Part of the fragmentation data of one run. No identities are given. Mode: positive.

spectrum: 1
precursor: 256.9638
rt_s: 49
mzs: [98.976,240.150,256.961,256.968]
intensities: [98,152,602,999]

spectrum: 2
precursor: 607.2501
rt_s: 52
mzs: [277.135,299.145,309.116,442.983,485.824,500.903,501.893,509.991,512.336,514.820,520.826,533.905,545.082,545.844,545.973,607.248,607.258]
intensities: [37,37,116,37,37,37,37,37,37,37,37,37,37,75,37,999,730]

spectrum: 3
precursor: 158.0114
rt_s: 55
mzs: [54.988,98.973,98.975,116.077,140.000,141.092,158.008,158.013]
intensities: [40,489,999,22,40,42,624,935]

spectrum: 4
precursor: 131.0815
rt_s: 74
mzs: [58.076,60.048,75.101,75.109,88.112,97.994,131.084]
intensities: [999,999,999,999,999,999,999]

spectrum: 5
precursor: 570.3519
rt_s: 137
mzs: [371.227,553.409,553.419,553.425,570.348]
intensities: [304,196,304,402,999]

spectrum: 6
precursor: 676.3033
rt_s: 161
mzs: [616.260,616.267,616.281,616.288,616.295,616.302,659.467,676.303,676.311]
intensities: [160,525,633,999,685,633,103,314,474]

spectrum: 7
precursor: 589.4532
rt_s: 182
mzs: [522.363,530.373,530.402,531.353,531.382,531.398,531.405,531.411,559.353,589.454,589.461]
intensities: [60,60,123,123,280,530,999,527,93,337,490]

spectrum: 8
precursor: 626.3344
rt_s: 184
mzs: [104.119,544.327,544.337,544.344,566.321,626.333,626.340]
intensities: [44,270,181,137,137,999,778]

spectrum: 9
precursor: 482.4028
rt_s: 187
mzs: [59.068,283.177,465.365,465.371,465.377,465.383,482.401,482.407]
intensities: [51,103,211,263,314,314,999,577]

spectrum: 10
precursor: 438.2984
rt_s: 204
mzs: [239.150,395.252,421.340,421.349,421.357,421.369,438.296]
intensities: [109,109,223,331,277,168,999]

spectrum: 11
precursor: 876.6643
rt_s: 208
mzs: [140.080,781.559,785.312,876.661,876.669]
intensities: [27,27,27,999,524]

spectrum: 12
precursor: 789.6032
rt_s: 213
mzs: [151.001,309.189,595.937,603.844,665.884,696.436,707.122,717.757,725.743,727.728,728.017,729.841,731.067,745.841,758.874,759.594,772.569,789.592,789.600,789.612]
intensities: [51,51,51,51,51,51,51,51,51,51,51,51,51,51,51,51,102,630,733,999]

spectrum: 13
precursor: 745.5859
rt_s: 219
mzs: [133.085,623.775,653.975,665.818,669.798,683.913,684.071,684.138,685.832,687.357,692.322,745.582,745.590]
intensities: [48,96,48,48,48,48,48,48,48,48,48,999,603]

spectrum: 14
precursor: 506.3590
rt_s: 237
mzs: [59.067,126.092,130.164,178.122,323.250,349.204,385.166,404.190,424.173,446.200,447.290,448.220,453.220,465.118,489.408,506.359,506.366]
intensities: [42,42,42,42,42,42,42,42,42,42,42,42,42,42,42,999,567]

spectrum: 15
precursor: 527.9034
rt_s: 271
mzs: [89.060,519.385,519.398,519.894,527.898,527.908]
intensities: [49,201,250,98,651,999]

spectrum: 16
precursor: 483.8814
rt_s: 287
mzs: [59.064,475.351,475.360,475.382,475.866,483.885]
intensities: [89,544,544,277,277,999]

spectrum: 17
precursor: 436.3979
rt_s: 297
mzs: [149.023,149.027,391.269,391.277,391.283,419.366,419.374,419.380]
intensities: [598,401,401,598,999,304,696,401]

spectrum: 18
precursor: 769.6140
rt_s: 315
mzs: [149.024,708.816,712.522,728.603,769.605,769.617]
intensities: [54,54,54,107,999,833]

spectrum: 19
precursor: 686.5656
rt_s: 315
mzs: [132.139,642.817,669.526,686.559,686.567]
intensities: [42,85,85,612,999]

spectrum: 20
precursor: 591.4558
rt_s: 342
mzs: [59.061,104.113,132.136,425.838,506.887,508.303,508.915,532.171,547.201,548.894,556.357,557.398,573.412,573.818,585.722,591.450,591.460]
intensities: [54,54,54,54,54,54,54,54,54,54,54,54,54,54,54,668,999]

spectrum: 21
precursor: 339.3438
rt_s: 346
mzs: [59.069,281.199,304.308,322.315,339.339,339.344]
intensities: [39,78,78,78,999,681]

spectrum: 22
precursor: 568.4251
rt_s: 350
mzs: [476.382,506.163,508.939,551.434,551.468,568.421]
intensities: [151,151,151,151,227,999]

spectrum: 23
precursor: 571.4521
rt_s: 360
mzs: [562.896,562.916,571.456]
intensities: [244,378,999]

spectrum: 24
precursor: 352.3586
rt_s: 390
mzs: [74.094,74.099,352.358,352.363]
intensities: [150,383,999,999]

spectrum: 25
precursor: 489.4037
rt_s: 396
mzs: [59.060,59.068,429.091,430.394,431.288,431.341,445.020,446.066,448.176,489.403]
intensities: [167,167,54,54,54,54,54,54,54,999]

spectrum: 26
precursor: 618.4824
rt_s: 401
mzs: [316.168,367.296,468.990,487.060,494.903,532.772,533.907,556.808,556.895,557.171,558.843,618.482]
intensities: [35,35,35,35,35,35,35,35,35,35,35,999]

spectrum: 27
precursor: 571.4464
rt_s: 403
mzs: [59.066,527.239,562.916,563.426,569.651,571.439,571.449]
intensities: [61,121,121,188,188,999,563]

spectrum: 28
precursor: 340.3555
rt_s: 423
mzs: [59.058,59.067,234.223,240.110,255.132,258.942,263.186,280.194,282.224,340.353,340.358]
intensities: [51,51,51,51,51,51,51,51,51,999,737]

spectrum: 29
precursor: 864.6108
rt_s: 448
mzs: [802.507,806.542,806.558,806.570,864.618]
intensities: [244,439,622,378,999]

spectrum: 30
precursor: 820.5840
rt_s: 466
mzs: [576.490,820.574,820.587]
intensities: [48,707,999]

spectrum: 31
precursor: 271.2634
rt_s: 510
mzs: [57.079,59.067,109.111,115.072,125.098,135.122,159.120,159.136,159.148,170.096,173.152,271.262,271.267]
intensities: [51,51,51,51,103,51,51,51,51,51,51,999,525]

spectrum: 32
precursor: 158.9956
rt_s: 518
mzs: [54.999,59.055,72.043,98.974,98.977,98.980,99.973,99.980,114.069,117.962,127.973,131.087,141.047,158.993]
intensities: [75,79,37,999,618,539,75,37,37,37,37,37,37,191]

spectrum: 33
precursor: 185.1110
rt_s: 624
mzs: [58.073,84.081,126.092,144.031,144.055,157.102,167.104]
intensities: [322,999,999,645,645,645,645]

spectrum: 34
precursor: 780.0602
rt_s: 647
mzs: [596.529,768.562,780.062]
intensities: [83,83,999]

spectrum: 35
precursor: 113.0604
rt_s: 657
mzs: [58.069,68.055,69.037,84.080,86.040,113.059,113.062]
intensities: [164,164,328,164,164,999,671]

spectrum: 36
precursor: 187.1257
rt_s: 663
mzs: [55.065,88.019,88.023,104.990,145.094,169.963,187.125,187.129]
intensities: [44,89,138,89,182,138,999,724]

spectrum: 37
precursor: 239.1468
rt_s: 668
mzs: [84.083,89.061,89.065,133.082,133.085,151.098,177.105,197.088,197.106,197.124,221.139,221.153,221.191,222.138,239.148]
intensities: [89,138,138,226,226,89,138,89,44,89,44,44,44,44,999]

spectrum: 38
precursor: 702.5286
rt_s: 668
mzs: [89.067,93.078,371.138,552.944,559.776,561.499,561.512,561.525,702.522,702.533]
intensities: [47,47,47,47,47,93,145,145,476,999]

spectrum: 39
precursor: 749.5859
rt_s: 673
mzs: [117.078,184.065,749.580,749.595]
intensities: [51,51,999,938]

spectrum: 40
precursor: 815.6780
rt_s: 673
mzs: [757.593,757.604,757.612,757.628,815.672,815.680]
intensities: [347,999,999,753,656,656]

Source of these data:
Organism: Homo sapiens
Preparation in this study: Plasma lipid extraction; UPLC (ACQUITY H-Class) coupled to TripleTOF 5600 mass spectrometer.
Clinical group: healthy control
Material: plasma
Project: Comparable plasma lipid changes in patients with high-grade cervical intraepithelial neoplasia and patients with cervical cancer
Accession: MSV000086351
